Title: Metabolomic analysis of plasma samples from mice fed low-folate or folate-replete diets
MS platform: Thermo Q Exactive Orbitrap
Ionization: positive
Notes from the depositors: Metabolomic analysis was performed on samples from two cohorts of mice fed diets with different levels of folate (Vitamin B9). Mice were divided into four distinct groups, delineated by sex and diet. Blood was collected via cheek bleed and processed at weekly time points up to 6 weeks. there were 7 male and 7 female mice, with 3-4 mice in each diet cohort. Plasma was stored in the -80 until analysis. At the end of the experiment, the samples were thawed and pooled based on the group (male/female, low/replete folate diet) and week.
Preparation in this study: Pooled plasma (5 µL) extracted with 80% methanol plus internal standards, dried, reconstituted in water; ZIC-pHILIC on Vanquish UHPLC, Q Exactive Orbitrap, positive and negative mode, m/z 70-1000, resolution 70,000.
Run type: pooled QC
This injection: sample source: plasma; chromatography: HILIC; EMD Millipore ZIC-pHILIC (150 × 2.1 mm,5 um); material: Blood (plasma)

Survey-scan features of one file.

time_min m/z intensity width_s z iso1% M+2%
8.90 103.955 2.2e5 175 - - -
8.90 151.097 1.3e5 14 - - -
8.92 970.253 2.9e5 17 3 90 -
8.92 873.927 2.8e5 8 - - -
8.92 446.159 2.8e5 13 - - -
8.92 187.070 2.4e5 13 - - -
8.92 469.197 2.3e5 7 - - -
8.92 617.178 2.3e5 32 - - -
8.92 344.168 1.9e5 12 - - -
8.94 968.362 1.8e5 17 - - -
8.94 82.052 1.3e5 8 - - -
8.94 156.026 1.2e5 15 - - -
8.96 72.055 2.3e5 7 - - -
8.96 221.018 1.9e5 11 - - -
8.96 970.808 1.7e5 8 - - -
8.96 117.076 1.5e5 17 - - -
8.96 263.146 1.4e5 6 - - -
8.98 708.182 1.7e5 13 - - -
8.98 86.096 1.7e5 18 - - -
9.02 323.000 1.4e5 18 - - -
9.04 744.680 3.0e5 24 - - -
9.04 157.083 2.4e5 38 - - -
9.04 873.828 2.1e5 12 - - -
9.04 803.408 2.1e5 9 - - -
9.04 81.045 1.4e5 11 - - -
9.06 710.876 2.8e5 9 - - -
9.06 873.729 2.0e5 11 - - -
9.06 125.090 1.5e5 92 - - -
9.08 229.129 3.0e5 11 - - -
9.08 803.229 2.5e5 9 - - -
9.08 680.010 2.4e5 18 - - -
9.08 252.078 1.8e5 7 - - -
9.08 231.124 1.8e5 68 - - -
9.08 212.115 1.5e5 9 - - -
9.08 186.106 1.2e5 6 - - -
9.08 240.142 1.2e5 15 - - -
9.10 714.278 2.1e5 8 - - -
9.10 384.221 1.2e5 9 - - -
9.10 189.148 1.1e5 6 - - -
9.12 781.862 2.6e5 21 - - -
9.12 217.129 2.4e5 12 - - -
9.12 144.993 1.4e5 12 - - -
9.12 203.062 1.3e5 5 - - -
9.12 173.137 1.1e5 7 - - -
9.14 390.105 2.4e5 9 - - -
9.14 781.761 2.3e5 11 - - -
9.14 184.045 1.8e5 17 - - -
9.14 439.210 1.7e5 33 - - -
9.14 380.048 1.5e5 6 - - -
9.14 124.024 1.3e5 8 - - -
9.14 469.079 1.2e5 7 - - -
9.14 162.076 1.0e5 13 - - -
9.16 386.146 2.3e5 12 - - -
9.16 403.014 2.1e5 12 - - -
9.16 165.051 1.7e5 31 - - -
9.16 398.058 1.6e5 8 - - -
9.16 407.076 1.4e5 5 - - -
9.17 301.074 2.6e5 13 - - -
9.17 143.019 2.2e5 28 - - -
9.17 142.086 1.7e5 77 - - -
9.17 180.087 1.7e5 14 - - -
9.17 140.002 1.3e5 15 - - -
9.17 198.097 1.0e5 6 - - -
9.17 252.144 1.0e5 9 - - -
9.19 212.109 2.8e5 57 - - -
9.19 161.096 1.1e5 17 - - -
9.19 272.150 1.0e5 17 - - -
9.21 853.368 2.3e5 12 - - -
9.21 275.104 1.8e5 15 - - -
9.21 165.001 1.6e5 11 - - -
9.21 676.175 1.5e5 7 - - -
9.21 178.123 1.5e5 57 - - -
9.21 190.107 1.3e5 18 - - -
9.21 231.143 1.2e5 104 - - -
9.23 212.016 2.5e5 22 - - -
9.23 676.219 2.2e5 19 - - -
9.23 118.094 1.2e5 11 - - -
9.25 132.102 3.1e5 12 - - -
9.25 199.181 1.3e5 136 - - -
9.27 970.475 2.7e5 17 - - -
9.27 970.365 2.2e5 6 - - -
9.27 434.334 1.6e5 15 - - -
9.27 80.049 1.5e5 33 - - -
9.27 81.045 1.2e5 95 - - -
9.27 133.086 1.1e5 8 - - -
9.29 822.855 3.0e5 9 - - -
9.29 130.056 2.3e5 14 - - -
9.29 189.149 1.8e5 18 - - -
9.29 311.124 1.6e5 12 - - -
9.29 782.620 1.6e5 9 - - -
9.29 365.086 1.3e5 6 - - -
9.31 358.164 3.0e5 15 - - -
9.31 873.526 2.1e5 8 - - -
9.31 115.075 1.5e5 20 - - -
9.31 172.153 1.2e5 116 - - -
9.31 99.055 1.1e5 40 - - -
9.31 420.332 9.9e4 12 - - -
9.31 198.112 8.7e4 11 - - -
9.33 225.123 2.6e5 14 - - -
9.33 225.054 2.1e5 13 - - -
9.33 190.050 1.7e5 43 - - -
9.33 142.098 1.6e5 87 - - -
9.33 135.107 1.5e5 11 - - -
9.33 207.014 1.5e5 7 - - -
9.33 119.090 1.2e5 47 - - -
9.33 96.064 1.0e5 12 - - -
9.33 115.095 1.0e5 101 - - -
9.33 359.091 1.0e5 8 - - -
9.35 173.092 2.5e5 11 - - -
9.35 381.073 1.8e5 15 - - -
9.35 315.127 1.6e5 5 - - -
9.35 294.060 1.2e5 7 - - -
9.37 853.682 2.4e5 17 - - -
9.37 873.429 1.9e5 17 - - -
9.37 316.054 1.4e5 7 - - -
9.37 803.234 1.2e5 13 - - -
9.37 384.221 1.1e5 92 - - -
9.37 237.911 9.6e4 43 - - -
9.39 968.917 1.9e5 12 - - -
9.39 353.207 8.1e4 6 - - -
9.41 74.068 1.2e5 101 - - -
9.41 136.062 9.2e4 30 - - -
9.43 145.986 1.8e5 136 - - -
9.43 420.014 1.3e5 8 - - -
9.43 710.693 1.3e5 7 - - -
9.43 167.049 1.1e5 8 - - -
9.43 398.033 9.9e4 6 - - -
9.43 251.037 8.7e4 9 - - -
9.43 128.082 8.1e4 9 - - -
9.45 744.632 2.1e5 9 - - -
9.45 185.960 1.5e5 14 - - -
9.45 123.964 1.2e5 104 - - -
9.45 318.938 9.5e4 23 - - -
9.45 230.044 9.5e4 9 - - -
9.45 175.090 8.0e4 15 - - -
9.47 484.107 1.5e5 11 - - -
9.47 135.106 9.5e4 13 - - -
9.49 176.103 2.8e5 12 - - -
9.49 121.966 2.3e5 162 - - -
9.49 316.982 2.1e5 12 - - -
9.49 744.775 1.6e5 23 - - -
9.49 151.097 9.1e4 8 - - -
9.49 166.123 8.8e4 19 - - -
9.49 172.097 8.1e4 21 - - -
9.49 251.047 7.8e4 12 - - -
9.51 576.193 2.4e5 13 - - -
9.51 744.536 1.5e5 7 - - -
9.51 803.290 1.4e5 13 - - -
9.51 219.134 1.3e5 17 - - -
9.51 381.079 1.3e5 10 - - -
9.51 87.055 1.1e5 13 - - -
9.53 212.081 2.0e5 25 - - -
9.53 803.467 1.6e5 15 - - -
9.53 177.025 9.9e4 11 - - -
9.53 157.097 6.5e4 11 - - -
9.55 781.708 1.2e5 10 - - -
9.55 272.150 9.8e4 20 - - -
9.55 213.160 6.8e4 55 - - -
9.55 150.121 6.7e4 6 - - -
9.57 226.116 1.0e5 11 - - -
9.57 204.056 9.9e4 18 - - -
9.57 211.169 8.5e4 6 - - -
9.59 173.137 1.3e5 101 - - -
9.59 149.060 1.0e5 27 - - -
9.59 128.071 9.0e4 84 - - -
9.59 154.086 8.2e4 24 - - -
9.61 781.812 1.6e5 8 - - -
9.61 135.107 1.2e5 18 - - -
9.61 251.000 1.0e5 32 - - -
9.63 218.936 6.9e4 11 - - -
9.63 98.071 6.9e4 7 - - -
9.63 170.093 6.5e4 7 - - -
9.65 227.114 3.1e5 13 - - -
9.65 244.079 1.4e5 20 - - -
9.65 212.078 1.2e5 8 - - -
9.65 87.044 1.1e5 116 - - -
9.67 676.308 1.4e5 8 - - -
9.67 679.882 8.7e4 5 - - -
9.69 710.694 1.1e5 21 - - -
9.69 420.332 8.0e4 16 - - -
9.69 169.134 5.8e4 8 - - -
9.71 606.942 2.2e5 20 - - -
9.71 600.283 2.1e5 14 - - -
9.71 651.555 7.2e4 12 - - -
9.73 212.175 2.0e5 6 - - -
9.73 240.142 1.3e5 101 - - -
9.73 352.909 7.7e4 13 - - -
9.73 144.993 6.4e4 11 - - -
9.73 135.143 6.0e4 10 - - -
9.75 204.135 2.7e5 17 - - -
9.75 175.071 2.5e5 12 - - -
9.75 88.039 2.0e5 13 - - -
9.75 744.681 1.3e5 5 - - -
9.75 212.127 1.2e5 74 - - -
9.75 163.075 8.1e4 55 - - -
9.75 126.055 7.9e4 16 - - -
9.75 250.988 7.3e4 11 - - -
9.75 274.932 5.5e4 5 - - -
9.77 898.917 2.7e5 13 2 96 -
9.77 126.066 1.1e5 75 - - -
